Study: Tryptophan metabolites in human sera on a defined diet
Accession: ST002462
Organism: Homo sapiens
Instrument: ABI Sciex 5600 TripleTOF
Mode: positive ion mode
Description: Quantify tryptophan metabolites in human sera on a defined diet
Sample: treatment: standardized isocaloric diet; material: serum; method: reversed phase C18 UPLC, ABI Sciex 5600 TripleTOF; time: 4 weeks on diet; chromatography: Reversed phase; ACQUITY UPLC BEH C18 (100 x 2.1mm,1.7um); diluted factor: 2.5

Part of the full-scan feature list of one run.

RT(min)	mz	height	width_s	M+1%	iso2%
13.19	365.278	2.9e2	18	-	-
13.19	307.189	2.2e2	83	-	-
13.19	392.306	1.9e2	12	-	-
13.19	307.262	1.8e2	21	-	-
13.19	323.186	1.6e2	28	-	-
13.19	437.401	1.6e2	12	-	-
13.23	219.198	8.8e2	9	25	-
13.23	381.281	8.3e2	16	41	-
13.23	327.422	7.8e2	7	-	-
13.23	261.173	7.7e2	32	-	-
13.23	359.267	7.0e2	14	-	-
13.23	447.333	6.5e2	11	-	-
13.23	335.167	6.3e2	51	-	-
13.23	369.400	6.3e2	12	-	-
13.23	322.313	6.2e2	18	-	-
13.23	369.285	5.9e2	14	-	-
13.23	199.191	5.8e2	18	-	-
13.23	355.306	4.4e2	28	-	-
13.23	279.227	4.3e2	18	-	-
13.23	267.227	4.1e2	14	-	-
13.23	331.234	4.0e2	9	-	-
13.23	307.226	3.9e2	41	-	-
13.23	313.184	3.9e2	46	-	-
13.23	277.211	3.6e2	28	-	-
13.23	364.329	3.5e2	21	-	-
13.23	395.258	3.3e2	14	-	-
13.23	235.195	3.3e2	55	-	-
13.23	370.290	3.1e2	12	-	-
13.23	265.208	2.8e2	30	-	-
13.23	155.122	2.5e2	28	-	-
13.23	371.284	2.3e2	16	-	-
13.23	321.244	2.2e2	39	-	-
13.23	425.818	2.1e2	12	-	-
13.23	297.279	2.1e2	18	-	-
13.23	84.003	2.1e2	30	-	-
13.23	337.204	1.9e2	25	-	-
13.23	209.140	1.5e2	16	-	-
13.23	305.284	1.3e2	18	-	-
13.23	327.119	1.2e2	14	-	-
13.26	363.295	9.3e2	18	-	-
13.26	452.430	8.8e2	11	-	-
13.26	241.208	6.5e2	21	-	-
13.26	309.243	5.3e2	14	-	-
13.26	213.172	5.2e2	16	-	-
13.26	282.312	4.4e2	9	-	-
13.26	351.221	3.8e2	14	-	-
13.26	436.397	3.2e2	51	-	-
13.26	255.225	3.1e2	44	-	-
13.26	291.230	2.7e2	18	-	-
13.26	377.315	1.9e2	14	-	-
13.26	401.303	1.7e2	18	-	-
13.26	269.241	1.6e2	23	-	-
13.26	253.246	1.5e2	16	-	-
13.30	223.194	6.2e2	9	-	-
13.30	418.297	4.0e2	14	-	-
13.30	149.074	3.9e2	7	-	-
13.30	163.165	3.9e2	21	-	-
13.30	479.324	3.2e2	14	-	-
13.30	388.298	1.3e2	16	-	-
13.34	243.238	9.4e2	23	-	-
13.34	221.178	8.6e2	9	-	-
13.34	125.107	8.1e2	11	-	-
13.34	281.281	7.4e2	16	-	-
13.34	483.318	5.8e2	14	-	-
13.34	461.348	5.2e2	9	-	-
13.34	323.260	3.1e2	21	-	-
13.38	453.401	7.9e2	9	-	-
13.38	285.239	7.0e2	11	-	-
13.38	398.271	2.7e2	28	-	-
13.42	473.879	1.0e3	9	58	-
13.42	477.344	9.8e2	9	-	-
13.42	476.860	9.6e2	9	-	-
13.42	498.874	8.9e2	9	31	-
13.42	465.365	8.6e2	16	-	-
13.42	298.310	8.0e2	11	-	-
13.42	495.895	7.7e2	9	-	-
13.42	398.265	6.0e2	16	-	-
13.42	487.888	2.5e2	14	-	-
13.42	299.175	2.2e2	28	-	-
13.42	395.377	1.8e2	32	-	-
13.46	270.275	1.0e3	9	-	-
13.46	451.864	1.0e3	9	-	-
13.46	429.847	9.8e2	9	57	-
13.46	281.206	9.5e2	16	-	-
13.46	443.350	9.4e2	11	-	-
13.46	409.366	7.9e2	7	-	-
13.46	255.262	6.9e2	14	-	-
13.46	276.265	6.8e2	16	-	-
13.46	308.259	5.8e2	11	-	-
13.46	404.304	5.3e2	14	-	-
13.46	409.307	3.7e2	30	-	-
13.46	359.340	3.4e2	37	-	-
13.46	361.282	2.7e2	9	-	-
13.46	489.424	2.7e2	23	-	-
13.46	185.136	2.6e2	21	-	-
13.46	375.263	2.3e2	23	-	-
13.46	247.197	1.4e2	51	-	-
13.46	349.280	1.4e2	32	-	-
13.49	277.249	9.5e2	23	-	-
13.49	347.263	8.7e2	9	-	-
13.49	159.155	6.1e2	9	-	-
13.49	414.289	5.8e2	9	-	-
13.49	407.832	5.3e2	12	-	-
13.49	367.344	5.1e2	32	-	-
13.49	371.215	5.0e2	9	-	-
13.49	325.278	3.7e2	16	-	-
13.49	251.229	3.3e2	28	-	-
13.49	449.310	3.1e2	16	-	-
13.49	417.343	2.9e2	16	-	-
13.49	379.294	2.7e2	28	-	-
13.49	309.315	2.7e2	14	-	-
13.49	407.329	2.6e2	28	-	-
13.49	315.214	2.5e2	23	-	-
13.49	451.433	2.4e2	34	-	-
13.49	391.297	2.1e2	60	-	-
13.49	435.369	1.8e2	9	-	-
13.53	366.279	7.3e2	14	-	-
13.53	464.373	7.1e2	7	-	-
13.53	344.358	6.8e2	18	-	-
13.53	383.349	6.2e2	32	-	-
13.53	394.321	3.0e2	23	-	-
13.53	393.261	2.9e2	18	-	-
13.53	196.191	2.5e2	30	-	-
13.53	329.287	2.0e2	16	-	-
13.53	305.244	1.6e2	34	-	-
13.53	435.329	1.5e2	23	-	-
13.57	452.331	9.6e2	16	-	-
13.57	333.246	8.2e2	12	-	-
13.57	460.354	6.6e2	14	-	-
13.57	227.225	5.8e2	14	-	-
13.57	311.260	5.3e2	23	-	-
13.57	149.147	5.1e2	12	-	-
13.57	165.181	4.3e2	28	-	-
13.57	184.190	3.4e2	30	-	-
13.57	198.206	3.1e2	16	-	-
13.57	210.209	2.7e2	21	-	-
13.57	383.294	2.1e2	16	-	-
13.61	364.328	9.3e2	18	-	-
13.61	414.351	8.8e2	7	-	-
13.61	378.308	6.4e2	16	-	-
13.61	393.345	6.1e2	46	-	-
13.61	351.262	4.7e2	23	-	-
13.61	497.335	4.5e2	9	-	-
13.61	212.225	4.4e2	9	-	-
13.61	289.287	3.7e2	14	-	-
13.61	379.257	3.3e2	9	-	-
13.61	449.422	2.6e2	21	-	-
13.61	455.429	2.6e2	25	-	-
13.61	283.210	2.0e2	37	-	-
13.65	441.353	9.1e2	21	34	-
13.65	432.364	7.7e2	9	-	-
13.65	365.240	7.6e2	9	-	-
13.65	338.309	7.1e2	16	-	-
13.65	340.326	6.3e2	16	-	-
13.65	449.345	6.0e2	11	-	-
13.65	324.330	4.5e2	21	-	-
13.65	193.180	3.2e2	18	-	-
13.65	207.197	3.2e2	14	-	-
13.65	395.381	2.2e2	16	-	-
13.65	423.402	2.2e2	16	-	-
13.65	387.293	1.8e2	23	-	-
13.65	234.119	1.4e2	11	-	-
13.65	151.127	1.4e2	18	-	-
13.69	494.895	7.6e2	11	-	-
13.69	469.896	6.9e2	9	-	-
13.69	361.318	6.6e2	14	-	-
13.69	197.175	6.4e2	9	-	-
13.69	339.294	6.0e2	23	-	-
13.69	211.193	4.3e2	14	-	-
13.69	491.913	3.9e2	14	-	-
13.69	401.353	1.5e2	18	-	-
13.72	408.359	1.0e3	14	-	-
13.72	428.341	1.0e3	11	49	-
13.72	436.857	9.3e2	9	-	-
13.72	200.187	7.5e2	11	-	-
13.72	244.219	6.9e2	11	-	-
13.72	179.162	5.9e2	7	-	-
13.72	226.206	5.2e2	14	-	-
13.72	448.384	3.7e2	9	-	-
13.72	418.318	3.3e2	25	-	-
13.72	183.158	3.2e2	9	-	-
13.72	238.244	3.2e2	14	-	-
13.72	175.167	3.2e2	28	-	-
13.72	256.257	3.0e2	11	-	-
13.72	221.201	2.7e2	9	-	-
13.72	161.149	2.6e2	9	-	-
13.72	443.395	2.5e2	23	-	-
13.72	295.360	2.3e2	11	-	-
13.72	145.137	2.2e2	44	-	-
13.72	137.146	2.2e2	14	-	-
13.72	269.280	1.4e2	14	-	-
13.72	130.062	1.3e2	34	-	-
13.76	406.326	8.6e2	21	45	-
13.76	399.376	8.0e2	16	-	-
13.76	343.375	7.1e2	11	-	-
13.76	179.198	5.6e2	14	-	-
13.76	198.208	5.1e2	9	-	-
13.76	395.331	3.6e2	7	-	-
13.76	156.154	3.5e2	25	-	-
13.76	265.276	3.4e2	28	-	-
